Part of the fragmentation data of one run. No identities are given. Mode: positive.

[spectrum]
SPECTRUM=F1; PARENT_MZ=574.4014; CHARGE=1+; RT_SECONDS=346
M/Z,rel. int.
118.950,63
122.072,48
128.954,66
133.040,45
295.221,46
319.233,54
357.149,75
371.161,57
375.172,1000
395.426,50
410.850,70
418.041,46
431.235,763
455.183,65
465.814,45
487.296,210
550.902,53

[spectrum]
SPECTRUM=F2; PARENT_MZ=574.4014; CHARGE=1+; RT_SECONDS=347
M/Z,rel. int.
339.800,42
431.157,245
455.423,84
485.472,63
487.276,1000
489.333,60
493.140,108
514.268,138
515.203,105
516.417,77
517.264,107
524.903,64
530.556,52
537.698,64
542.491,85
555.510,80
556.488,390
557.487,281
568.594,42

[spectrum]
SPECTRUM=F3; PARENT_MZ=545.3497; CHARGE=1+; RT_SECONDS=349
M/Z,rel. int.
178.016,92
184.108,356
187.167,109
233.942,140
237.033,80
272.182,73
322.396,91
343.110,100
387.222,183
427.149,135
429.055,97
440.207,128
446.913,97
456.404,134
460.315,229
461.023,324
462.961,439
473.092,294
485.304,261
486.207,132
487.235,514
499.210,131
509.476,88
513.344,224
526.741,279
527.486,1000
536.540,286
538.190,71

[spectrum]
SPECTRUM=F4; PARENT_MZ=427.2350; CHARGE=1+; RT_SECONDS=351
M/Z,rel. int.
129.134,211
237.168,65
245.145,66
269.250,604
272.028,64
285.118,84
287.229,195
311.211,185
315.191,176
323.135,66
325.255,64
329.187,79
339.319,73
340.302,80
341.065,70
342.006,59
343.170,119
345.079,732
367.029,189
369.069,350
371.179,60
382.856,147
385.167,88
391.160,67
408.299,102
409.208,1000
410.329,272
418.167,97

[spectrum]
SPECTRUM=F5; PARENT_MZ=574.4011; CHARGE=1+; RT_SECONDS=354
M/Z,rel. int.
375.172,1000
377.199,86
431.235,713
455.190,118
487.298,201

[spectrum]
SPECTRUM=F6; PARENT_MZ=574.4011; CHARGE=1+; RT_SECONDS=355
M/Z,rel. int.
375.288,61
419.420,93
420.402,309
431.234,252
451.398,346
452.373,702
455.217,75
484.516,56
487.220,1000
489.158,57
493.006,69
514.203,75
515.248,60
516.282,87
517.294,51
542.525,48
555.425,78
556.475,284
557.400,340

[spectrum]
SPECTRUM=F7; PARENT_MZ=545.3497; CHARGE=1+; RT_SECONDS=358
M/Z,rel. int.
187.162,80
274.831,129
283.141,285
343.194,62
357.157,56
365.310,298
398.273,124
399.257,161
413.315,195
415.247,120
421.040,54
453.366,155
457.379,336
460.295,475
463.413,71
467.243,133
481.419,82
483.021,121
485.038,98
486.031,142
487.312,374
501.598,62
509.078,182
518.837,115
526.509,538
527.475,1000
528.564,226
530.358,258

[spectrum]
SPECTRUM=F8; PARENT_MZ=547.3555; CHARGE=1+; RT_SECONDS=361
M/Z,rel. int.
90.024,474
94.035,390
104.908,443
128.953,1000
180.234,417
308.260,476
335.728,425
540.289,497

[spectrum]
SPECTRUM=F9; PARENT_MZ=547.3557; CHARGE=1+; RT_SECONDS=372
M/Z,rel. int.
262.324,45
280.928,46
299.702,77
311.147,44
323.103,46
327.314,48
387.388,60
389.318,110
404.461,41
431.421,75
460.260,53
461.208,77
462.188,81
486.497,86
487.409,516
488.299,89
489.202,66
493.673,82
503.396,79
504.403,129
511.372,94
515.452,92
519.240,47
521.927,42
528.459,128
529.499,1000
530.299,662
530.906,84

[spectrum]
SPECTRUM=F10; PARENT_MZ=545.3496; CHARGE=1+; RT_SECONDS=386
M/Z,rel. int.
184.073,1000
185.077,185

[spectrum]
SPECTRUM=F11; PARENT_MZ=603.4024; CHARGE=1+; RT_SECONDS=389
M/Z,rel. int.
518.185,72
521.076,61
544.441,52
545.352,1000
585.433,113
586.427,44

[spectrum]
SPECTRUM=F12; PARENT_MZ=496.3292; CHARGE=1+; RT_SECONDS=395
M/Z,rel. int.
104.075,79
184.020,275
185.008,112
186.010,65
476.349,46
477.303,482
478.275,1000

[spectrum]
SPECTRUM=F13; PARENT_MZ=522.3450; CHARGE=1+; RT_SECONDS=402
M/Z,rel. int.
104.107,47
184.073,1000
185.077,397
186.078,278

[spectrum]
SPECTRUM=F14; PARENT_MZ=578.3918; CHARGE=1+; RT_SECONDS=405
M/Z,rel. int.
520.361,1000
559.495,78
560.486,175
561.422,57

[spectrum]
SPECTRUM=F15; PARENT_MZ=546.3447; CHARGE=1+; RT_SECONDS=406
M/Z,rel. int.
104.107,439
105.110,135
184.073,1000
185.077,346
186.078,215
528.336,87
546.346,173

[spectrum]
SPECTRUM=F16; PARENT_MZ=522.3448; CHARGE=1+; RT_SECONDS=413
M/Z,rel. int.
104.107,373
105.110,113
184.073,1000
185.077,351
186.078,224
504.336,96
522.346,141

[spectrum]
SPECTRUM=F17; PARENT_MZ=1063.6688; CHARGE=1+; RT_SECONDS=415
M/Z,rel. int.
104.107,659
184.073,1000
483.249,115
484.251,140
485.254,70
502.328,80
520.340,375
526.329,86
544.339,367

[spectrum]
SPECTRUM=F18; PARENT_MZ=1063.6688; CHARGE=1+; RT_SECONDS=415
M/Z,rel. int.
484.243,41
502.343,129
520.353,790
526.322,115
534.345,54
542.315,146
543.343,208
544.325,1000
558.456,59
623.508,270
647.421,285

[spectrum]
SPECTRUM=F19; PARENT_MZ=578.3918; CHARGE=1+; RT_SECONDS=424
M/Z,rel. int.
520.332,1000
559.496,128
560.432,174

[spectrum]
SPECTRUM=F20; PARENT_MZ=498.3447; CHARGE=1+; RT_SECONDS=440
M/Z,rel. int.
184.041,790
185.038,337
186.047,267
478.473,46
479.355,217
480.332,1000

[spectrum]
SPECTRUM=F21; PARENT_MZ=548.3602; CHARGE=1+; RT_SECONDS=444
M/Z,rel. int.
184.004,182
185.020,60
529.335,122
530.297,1000

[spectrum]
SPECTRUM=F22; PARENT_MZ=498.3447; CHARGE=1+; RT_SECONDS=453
M/Z,rel. int.
104.107,62
184.051,250
185.058,86
479.340,1000
480.264,266

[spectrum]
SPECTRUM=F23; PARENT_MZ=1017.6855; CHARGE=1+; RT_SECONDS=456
M/Z,rel. int.
104.107,144
184.073,1000
478.329,45
496.340,234
522.355,47

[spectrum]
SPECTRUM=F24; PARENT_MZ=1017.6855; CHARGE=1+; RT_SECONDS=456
M/Z,rel. int.
478.294,172
496.284,960
504.295,107
510.314,81
522.296,1000
536.325,61
625.409,368
679.427,69

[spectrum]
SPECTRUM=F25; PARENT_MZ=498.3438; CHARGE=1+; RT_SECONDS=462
M/Z,rel. int.
104.134,54
184.087,184
185.111,86
186.091,63
478.394,43
479.382,318
480.364,1000

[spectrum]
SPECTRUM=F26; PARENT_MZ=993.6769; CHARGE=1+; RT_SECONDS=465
M/Z,rel. int.
478.321,132
479.364,176
480.373,106
496.305,712
497.323,1000
498.338,639
511.428,72
512.402,67
518.390,97
599.564,183
600.444,337
601.433,372

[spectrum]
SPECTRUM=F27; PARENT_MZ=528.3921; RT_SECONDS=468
M/Z,rel. int.
184.013,283
510.360,370
511.354,1000

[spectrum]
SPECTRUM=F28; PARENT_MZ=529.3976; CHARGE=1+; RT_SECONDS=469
M/Z,rel. int.
184.075,234
185.078,49
511.454,149
512.440,1000

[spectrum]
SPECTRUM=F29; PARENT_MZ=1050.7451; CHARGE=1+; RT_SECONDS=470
M/Z,rel. int.
104.107,580
184.073,1000
504.345,91
511.389,90
522.355,501
529.399,509

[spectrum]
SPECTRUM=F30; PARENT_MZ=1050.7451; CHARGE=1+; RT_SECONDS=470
M/Z,rel. int.
504.394,154
511.435,151
522.378,973
529.433,1000
536.409,70
543.462,63
625.467,336
632.557,330

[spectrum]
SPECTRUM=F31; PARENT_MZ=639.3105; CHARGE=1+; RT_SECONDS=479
M/Z,rel. int.
393.086,51
394.089,80
395.092,69
526.183,153
527.186,303
582.246,229
583.249,1000
639.312,151

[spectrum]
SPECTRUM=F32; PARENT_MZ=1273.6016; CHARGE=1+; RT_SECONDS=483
M/Z,rel. int.
337.022,57
393.087,112
525.178,349
581.243,1000
637.305,204

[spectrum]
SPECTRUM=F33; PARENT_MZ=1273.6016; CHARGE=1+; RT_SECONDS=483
M/Z,rel. int.
525.226,154
581.232,400
637.279,1000

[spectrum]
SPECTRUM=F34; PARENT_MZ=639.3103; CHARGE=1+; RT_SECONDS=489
M/Z,rel. int.
393.086,46
394.089,79
395.092,64
526.184,137
527.186,291
582.247,213
583.249,1000
639.312,162

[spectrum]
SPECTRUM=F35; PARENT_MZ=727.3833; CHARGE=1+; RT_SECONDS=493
M/Z,rel. int.
313.122,50
369.182,328
557.207,173
613.269,754
614.271,40
669.332,1000
670.340,50

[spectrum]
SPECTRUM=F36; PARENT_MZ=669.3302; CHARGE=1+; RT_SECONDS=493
M/Z,rel. int.
181.027,182
245.094,76
283.110,124
313.121,307
369.183,1000
370.187,91
557.208,528
558.210,63
613.271,935
614.275,139
669.333,429

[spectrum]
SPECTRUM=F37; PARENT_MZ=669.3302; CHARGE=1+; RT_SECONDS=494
M/Z,rel. int.
369.158,125
557.192,130
613.214,1000

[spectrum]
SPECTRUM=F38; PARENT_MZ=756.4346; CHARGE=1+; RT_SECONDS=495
M/Z,rel. int.
313.120,90
369.182,479
557.206,260
613.269,943
669.331,1000

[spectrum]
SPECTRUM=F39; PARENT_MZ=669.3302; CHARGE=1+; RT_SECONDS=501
M/Z,rel. int.
181.026,175
245.094,71
283.109,111
313.120,291
369.182,1000
557.206,536
613.269,938
669.331,443

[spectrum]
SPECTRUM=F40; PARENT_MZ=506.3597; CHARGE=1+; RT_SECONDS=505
M/Z,rel. int.
104.133,63
124.944,36
181.100,104
183.997,44
240.032,250
365.205,152
445.353,30
446.312,119
447.352,93
469.465,77
470.380,78
487.405,139
488.330,588
497.763,71
498.445,24
506.353,1000

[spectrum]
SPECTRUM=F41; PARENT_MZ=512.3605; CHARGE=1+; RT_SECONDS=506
M/Z,rel. int.
104.107,396
105.110,131
184.073,1000
185.077,360
186.078,276
494.351,99
512.358,236

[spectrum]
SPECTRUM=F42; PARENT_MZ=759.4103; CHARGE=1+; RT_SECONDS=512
M/Z,rel. int.
184.073,110
189.031,43
241.063,108
245.094,182
401.208,1000
677.402,61
701.357,133

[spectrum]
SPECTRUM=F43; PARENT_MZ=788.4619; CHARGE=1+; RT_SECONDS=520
M/Z,rel. int.
184.073,93
189.032,53
241.062,119
245.094,194
401.209,1000
701.358,102

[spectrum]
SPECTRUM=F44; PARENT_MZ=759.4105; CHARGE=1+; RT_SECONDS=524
M/Z,rel. int.
184.073,99
241.062,80
245.094,177
401.208,1000
701.360,115

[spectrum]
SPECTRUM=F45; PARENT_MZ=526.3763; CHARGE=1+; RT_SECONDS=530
M/Z,rel. int.
184.059,809
185.056,349
186.053,218
507.439,201
508.394,1000

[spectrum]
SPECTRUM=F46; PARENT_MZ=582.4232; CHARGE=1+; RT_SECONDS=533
M/Z,rel. int.
283.253,86
381.383,49
465.299,47
477.439,48
490.295,40
497.306,98
498.434,196
500.109,84
501.318,76
522.256,46
523.377,65
524.400,1000
525.213,232
526.263,815
527.289,128
538.341,43
546.521,161
564.576,251
565.444,245
573.397,94

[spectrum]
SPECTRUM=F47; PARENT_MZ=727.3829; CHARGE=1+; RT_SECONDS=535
M/Z,rel. int.
546.213,66
613.214,143
645.295,66
669.268,1000
670.268,165

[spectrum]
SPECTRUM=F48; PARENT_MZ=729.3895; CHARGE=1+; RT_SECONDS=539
M/Z,rel. int.
360.945,50
546.399,50
565.236,91
573.586,43
609.316,52
614.428,273
641.435,70
644.535,415
645.837,72
646.616,42
647.374,381
648.209,50
653.427,78
669.309,230
670.408,1000
671.572,525
693.446,107
711.167,110
711.873,103

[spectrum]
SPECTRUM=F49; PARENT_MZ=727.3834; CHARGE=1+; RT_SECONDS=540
M/Z,rel. int.
372.140,81
373.104,111
383.403,43
390.218,98
445.148,133
448.017,226
468.575,185
551.300,43
552.513,109
573.700,92
599.028,440
626.258,202
629.447,199
645.350,340
667.309,277
668.443,133
669.455,1000
684.043,79
687.592,207
709.503,184

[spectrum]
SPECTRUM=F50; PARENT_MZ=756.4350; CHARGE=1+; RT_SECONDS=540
M/Z,rel. int.
181.026,49
283.110,53
313.120,195
369.182,484
557.206,434
613.269,1000
669.332,617

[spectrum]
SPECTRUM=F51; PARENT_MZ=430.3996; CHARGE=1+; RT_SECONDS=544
M/Z,rel. int.
146.165,92
173.068,185
289.359,101
297.253,162
298.286,114
299.112,75
300.168,72
309.285,161
310.351,305
311.317,857
313.349,75
315.284,105
317.339,74
321.081,208
340.340,479
342.077,76
344.971,273
359.104,112
370.214,336
371.299,687
372.306,483
374.304,117
375.392,95
386.143,88
398.438,269
403.366,117
412.283,1000
413.378,732

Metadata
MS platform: LTQ Velos ETD
Run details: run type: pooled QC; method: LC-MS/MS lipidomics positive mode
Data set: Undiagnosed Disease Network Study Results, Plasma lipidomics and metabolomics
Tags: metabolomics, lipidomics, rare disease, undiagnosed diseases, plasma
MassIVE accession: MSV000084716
